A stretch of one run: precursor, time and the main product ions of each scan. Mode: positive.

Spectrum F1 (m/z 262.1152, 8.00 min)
strong (>30%): 93.073 97.103 156.183 168.828 183.099 184.099 197.115 207.099 219.091 221.141 227.134 228.133 256.038
medium (5-30%): 158.182

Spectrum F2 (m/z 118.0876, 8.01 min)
strong (>30%): 118.087
medium (5-30%): 96.978 115.144

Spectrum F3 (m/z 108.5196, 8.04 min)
strong (>30%): 98.014 98.511 99.511 108.521

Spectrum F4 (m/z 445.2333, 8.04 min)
strong (>30%): 125.061 175.018 209.124 233.087 443.295 443.328 445.239
medium (5-30%): 167.141 179.069 203.079 209.092 234.086 239.061 259.030 291.074 311.256 389.178 427.353

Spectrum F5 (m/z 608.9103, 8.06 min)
strong (>30%): 81.036 87.044 101.095 117.093 200.119 203.136 229.146 233.078 233.173 267.118 267.160 283.270 287.177 297.127 377.255 606.457 606.539 608.910

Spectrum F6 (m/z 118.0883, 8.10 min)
strong (>30%): 118.089
medium (5-30%): 101.064 104.112 114.976
weak (<5%): 104.907

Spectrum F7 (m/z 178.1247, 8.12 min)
strong (>30%): 105.074 135.029 178.124
medium (5-30%): 91.055 119.052 120.050 155.932 158.965

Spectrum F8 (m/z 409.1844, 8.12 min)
strong (>30%): 172.117
medium (5-30%): 116.055 117.060 171.055 173.120 174.114 204.090
weak (<5%): 80.952 91.087 94.067 99.119 117.141 163.148 169.806 203.173 307.201 349.165 401.935

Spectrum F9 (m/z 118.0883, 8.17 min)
strong (>30%): 118.088
medium (5-30%): 82.095

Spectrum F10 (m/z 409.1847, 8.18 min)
strong (>30%): 172.118
medium (5-30%): 115.952 116.056 172.080 172.994 173.120 173.952 174.115 178.993 179.962 204.093 216.983 218.206 295.145 312.228 314.822 351.219 407.301

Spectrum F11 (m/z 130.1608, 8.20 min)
strong (>30%): 130.160
medium (5-30%): 111.022
weak (<5%): 84.057 86.101 104.086 111.041

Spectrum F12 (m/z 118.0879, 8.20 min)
strong (>30%): 118.086
medium (5-30%): 117.104 117.966
weak (<5%): 118.122

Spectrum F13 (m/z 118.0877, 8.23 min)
strong (>30%): 118.088
medium (5-30%): 91.063 100.077

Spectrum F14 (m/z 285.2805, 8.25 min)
strong (>30%): 285.281
medium (5-30%): 89.061 97.105 99.083 103.077 107.084 110.924 111.123 125.096 127.107 133.973 140.955 185.154 187.169 202.185 229.225 243.287 261.897

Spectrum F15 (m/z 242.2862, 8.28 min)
strong (>30%): 242.286
medium (5-30%): 150.168 179.086 179.981 183.128 183.163 201.239 207.141 224.107
weak (<5%): 99.058 164.078 183.066 196.140 200.107 224.175

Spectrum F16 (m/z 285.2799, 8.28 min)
strong (>30%): 285.280
medium (5-30%): 89.061 99.117 103.074 104.082 117.095 122.104 135.116 163.987 172.122 186.143 233.202 233.904 238.879 256.891 261.918 262.900 281.052

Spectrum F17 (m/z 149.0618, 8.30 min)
strong (>30%): 149.062
medium (5-30%): 105.036 107.899 113.087 116.975

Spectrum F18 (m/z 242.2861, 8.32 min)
strong (>30%): 242.288
medium (5-30%): 98.923 99.119 105.037 111.125 121.100 169.998 173.986 179.110 186.067 207.139
weak (<5%): 198.956

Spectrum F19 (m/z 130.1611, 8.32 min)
strong (>30%): 130.161
medium (5-30%): 111.023
weak (<5%): 86.113 115.963

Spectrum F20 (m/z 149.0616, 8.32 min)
strong (>30%): 105.034 149.061
medium (5-30%): 98.963 106.037

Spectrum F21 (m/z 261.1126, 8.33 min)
strong (>30%): 261.113
medium (5-30%): 125.096 144.981 165.050 172.119 172.816 178.106 209.153 219.159 236.893
weak (<5%): 128.990

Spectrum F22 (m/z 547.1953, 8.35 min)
strong (>30%): 337.108
medium (5-30%): 117.096 233.081 338.108 339.132
weak (<5%): 87.047 96.923 216.170 227.141 230.856 234.086 235.787 291.299 306.157 309.142 322.162 340.077 545.358

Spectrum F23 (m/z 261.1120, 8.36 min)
strong (>30%): 261.114
medium (5-30%): 80.946 83.090 94.114 151.120 184.101 191.161 209.109 217.145 227.164 244.122
weak (<5%): 247.778

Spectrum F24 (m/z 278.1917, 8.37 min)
strong (>30%): 278.193
medium (5-30%): 91.055 105.072 106.077 117.072 129.067 155.086 178.074 179.083 191.084 192.095 193.106 204.095 205.105 207.116 233.133 234.132 273.032

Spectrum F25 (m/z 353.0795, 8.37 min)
strong (>30%): 117.093 131.089 156.019 183.134 322.223 331.306 332.312 351.215 353.075
medium (5-30%): 79.021 97.099 105.035 128.984 183.152 253.781 324.024 351.123 351.289

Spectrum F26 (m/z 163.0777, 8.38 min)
strong (>30%): 105.036 117.968 118.968 143.961 148.965 163.079
medium (5-30%): 91.059 149.028

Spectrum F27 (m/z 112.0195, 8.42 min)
strong (>30%): 88.008 88.114 89.003 95.051 97.009 109.020 110.017
medium (5-30%): 100.041

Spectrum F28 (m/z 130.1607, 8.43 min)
strong (>30%): 130.161
medium (5-30%): 86.097 111.021
weak (<5%): 84.967 97.957 98.039 99.873 110.027 114.952 115.970 116.972 117.001 118.024 120.024 121.977

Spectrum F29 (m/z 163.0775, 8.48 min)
strong (>30%): 98.095 99.964 105.033 163.075
medium (5-30%): 132.962 133.987 135.026

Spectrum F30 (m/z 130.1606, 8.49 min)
strong (>30%): 130.161
medium (5-30%): 111.021
weak (<5%): 86.096 97.013 98.071 113.067 115.965 116.977 119.013

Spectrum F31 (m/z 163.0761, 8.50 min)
strong (>30%): 91.057 105.035 163.077
medium (5-30%): 116.977 121.078 125.072 136.978

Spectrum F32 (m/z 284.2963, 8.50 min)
strong (>30%): 284.298
medium (5-30%): 84.084 89.059 99.048 113.099 115.967 121.106 145.122 161.135 167.832 174.989 187.155 222.102 230.858 233.004 239.156 266.256 267.148

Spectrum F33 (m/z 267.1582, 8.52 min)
strong (>30%): 97.065 131.048 137.004 139.150 165.088 166.986 189.176 267.157
medium (5-30%): 109.099 209.112 251.194
weak (<5%): 199.090

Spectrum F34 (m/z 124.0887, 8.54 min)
strong (>30%): 124.088
weak (<5%): 79.109 79.990

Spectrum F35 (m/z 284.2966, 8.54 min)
strong (>30%): 284.296
medium (5-30%): 97.118 140.062 148.967 153.098 153.132 155.109 189.132 217.083 236.877 242.286 245.303 256.894 259.895 265.232 266.139 267.162 270.032

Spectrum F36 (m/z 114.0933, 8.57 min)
strong (>30%): 114.093
medium (5-30%): 96.085

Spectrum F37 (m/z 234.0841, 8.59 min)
strong (>30%): 173.088 218.104 234.083
medium (5-30%): 118.115 140.085 194.948 232.047

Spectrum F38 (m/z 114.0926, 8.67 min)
strong (>30%): 114.093
medium (5-30%): 79.058 96.083

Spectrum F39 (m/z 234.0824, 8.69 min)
strong (>30%): 124.967 137.094 177.221 208.007 234.084
medium (5-30%): 93.865 147.170 166.173 232.028

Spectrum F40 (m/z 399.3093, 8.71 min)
strong (>30%): 399.309
medium (5-30%): 95.088 117.091 184.082 199.069 205.150 233.959 250.137 268.187 287.208 295.938 323.988 352.849 359.154 379.312 384.354 397.188 397.390

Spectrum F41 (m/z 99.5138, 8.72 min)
strong (>30%): 81.730 90.512 97.009

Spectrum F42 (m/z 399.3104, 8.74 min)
strong (>30%): 399.313
medium (5-30%): 149.060 161.045 195.081 203.055 233.090 249.048 256.131 277.866 280.121 311.208 338.342 340.114 354.233 358.319 396.005 397.293 397.406

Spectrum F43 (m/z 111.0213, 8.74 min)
strong (>30%): 98.012 100.018

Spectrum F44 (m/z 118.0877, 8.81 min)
strong (>30%): 118.087
medium (5-30%): 100.075

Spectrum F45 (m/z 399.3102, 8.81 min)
strong (>30%): 399.308
medium (5-30%): 105.025 108.089 117.962 162.912 177.091 193.197 215.154 233.090 299.168 305.264 334.826 337.103 338.195 338.360 339.337 351.129 397.302

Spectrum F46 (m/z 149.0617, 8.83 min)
strong (>30%): 149.061
medium (5-30%): 91.053 105.037 109.075 132.118 139.031

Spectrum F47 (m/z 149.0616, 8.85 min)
strong (>30%): 149.062
medium (5-30%): 105.035 107.055 116.971 132.111 133.959
weak (<5%): 125.907

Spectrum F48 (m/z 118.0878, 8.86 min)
strong (>30%): 118.087
weak (<5%): 112.945

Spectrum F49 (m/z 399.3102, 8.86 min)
strong (>30%): 399.311
medium (5-30%): 105.092 132.102 250.127 258.109 299.160 321.281 328.987 333.172 337.084 352.837 356.847 358.152 373.077 373.838 383.080 397.298 397.328

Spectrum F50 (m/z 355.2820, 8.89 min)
strong (>30%): 355.280
medium (5-30%): 105.035 184.889 190.987 255.163 256.149 263.980 275.270 285.025 324.327 330.879 337.131 337.186 338.340 353.073 353.117 353.210 353.289

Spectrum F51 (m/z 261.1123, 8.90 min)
strong (>30%): 261.114
medium (5-30%): 125.094 172.119 182.059 185.111 200.180 201.121 219.138 219.880 221.123 227.971 233.893
weak (<5%): 164.066 215.887 217.112

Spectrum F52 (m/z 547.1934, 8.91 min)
strong (>30%): 337.106
medium (5-30%): 233.079 338.108 365.141
weak (<5%): 189.127 209.115 224.208 232.107 233.103 237.104 247.831 262.078 262.275 299.140 337.051 339.108 366.134 381.354

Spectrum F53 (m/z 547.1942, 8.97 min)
strong (>30%): 337.105
medium (5-30%): 87.047 99.117 189.012 203.136 205.013 209.049 233.083 234.077 258.161 261.169 307.152 322.290 334.287 338.110 339.111 340.109 516.089

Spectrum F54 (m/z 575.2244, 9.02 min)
strong (>30%): 261.112 337.106 365.141
medium (5-30%): 117.088 157.124 175.137 227.785 251.129 262.112 298.237 313.206 333.205 338.107 357.145 366.140 369.229 409.226 513.402

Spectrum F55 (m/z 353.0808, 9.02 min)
strong (>30%): 115.078 151.098 351.219
medium (5-30%): 100.113 117.074 133.089 156.153 173.156 211.048 213.115 214.074 249.113 250.861 254.219 289.236 311.169 312.886 353.079

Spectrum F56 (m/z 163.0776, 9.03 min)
strong (>30%): 114.957 115.963 116.956 121.083 132.949 163.076
medium (5-30%): 105.037

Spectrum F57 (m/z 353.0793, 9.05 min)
strong (>30%): 112.860 151.107 163.079 167.107 170.016 351.184 351.218
medium (5-30%): 98.985 170.125 205.076 219.925 285.106 311.147 311.235 335.160 351.130 351.323 353.080

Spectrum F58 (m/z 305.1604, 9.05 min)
strong (>30%): 99.048 107.049 182.120 183.142 265.112 289.282 303.121 305.157
medium (5-30%): 113.061 185.122 243.135 245.889 262.884 281.900 293.212 303.153
weak (<5%): 211.086 270.807

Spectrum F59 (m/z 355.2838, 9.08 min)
strong (>30%): 355.282
medium (5-30%): 104.992 151.151 207.099 218.915 244.106 275.076 310.310 311.175 319.190 331.835 331.983 335.183 335.266 338.337 353.084 353.188 353.267

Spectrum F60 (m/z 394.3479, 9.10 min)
strong (>30%): 394.348
medium (5-30%): 85.108 87.991 95.082 110.966 177.110 282.110 296.109 337.106 377.331 378.323 392.203
weak (<5%): 124.836 165.012 195.131 202.132 227.185 295.158

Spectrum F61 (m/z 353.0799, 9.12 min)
strong (>30%): 101.062 109.066 152.125 167.112 183.214 195.064 230.143 264.236 320.249 331.918 332.230 335.247 337.245 351.111 351.180 351.215 353.075
medium (5-30%): 333.176

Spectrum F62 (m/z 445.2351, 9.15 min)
strong (>30%): 87.100 130.160 132.104 140.067 177.101 205.104 259.036 278.200 315.109 333.108 389.174 399.238 412.829 438.133 443.338 445.238
medium (5-30%): 165.091 249.129

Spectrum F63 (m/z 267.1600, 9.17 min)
strong (>30%): 267.158
medium (5-30%): 96.890 98.987 127.054 139.078 155.042 183.107 197.132 209.794 249.138 249.264 251.207
weak (<5%): 133.851 134.890

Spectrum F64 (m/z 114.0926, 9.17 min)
strong (>30%): 114.093
medium (5-30%): 74.940

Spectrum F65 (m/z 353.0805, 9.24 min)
strong (>30%): 89.061 120.052 173.098 240.979 317.215 335.215 351.216 353.078
medium (5-30%): 176.217 179.065 184.892 285.173 311.151 333.938 334.206 334.302 351.139 351.177

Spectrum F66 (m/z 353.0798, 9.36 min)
strong (>30%): 351.216
medium (5-30%): 161.055 177.126 206.879 233.096 261.866 308.083 311.172 325.829 333.205 334.315 335.277 339.230 351.040 351.081 351.151 351.181 351.260

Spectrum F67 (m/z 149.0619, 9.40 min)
strong (>30%): 105.035 149.061
medium (5-30%): 91.059 116.980 122.100

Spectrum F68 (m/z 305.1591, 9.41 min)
strong (>30%): 305.159
medium (5-30%): 80.949 103.875 118.087 129.076 182.116 182.172 196.129 199.131 200.812 221.079 229.080 230.092 232.114 232.960 267.198 286.182 296.116

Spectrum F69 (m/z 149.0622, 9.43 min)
strong (>30%): 149.061
medium (5-30%): 77.875 91.057 100.960 103.054 105.033 105.052 106.040 116.973 123.967
weak (<5%): 77.026 124.965

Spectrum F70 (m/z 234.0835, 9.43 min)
strong (>30%): 111.043 117.053 189.149 217.063 232.111 234.083
medium (5-30%): 99.080 124.091 203.931 230.838

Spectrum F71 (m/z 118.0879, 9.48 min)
strong (>30%): 118.088
medium (5-30%): 117.106 117.951 118.120

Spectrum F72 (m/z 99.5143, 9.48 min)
strong (>30%): 93.019 97.013

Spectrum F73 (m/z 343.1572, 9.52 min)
strong (>30%): 163.076 327.203
medium (5-30%): 99.082 103.036 105.036 135.124 145.063 149.055 164.086 189.136 301.087 309.209 312.932 324.157 341.119 341.190 341.226 341.265

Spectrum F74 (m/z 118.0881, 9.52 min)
strong (>30%): 118.089
medium (5-30%): 100.400

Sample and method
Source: Homo sapiens
Instrument: maXis
Preparation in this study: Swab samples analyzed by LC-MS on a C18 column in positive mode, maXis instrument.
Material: surfboard swab
Method: C18 column, positive mode, maXis
Project: Surferbiome London
Keywords: surferbiome, american gut
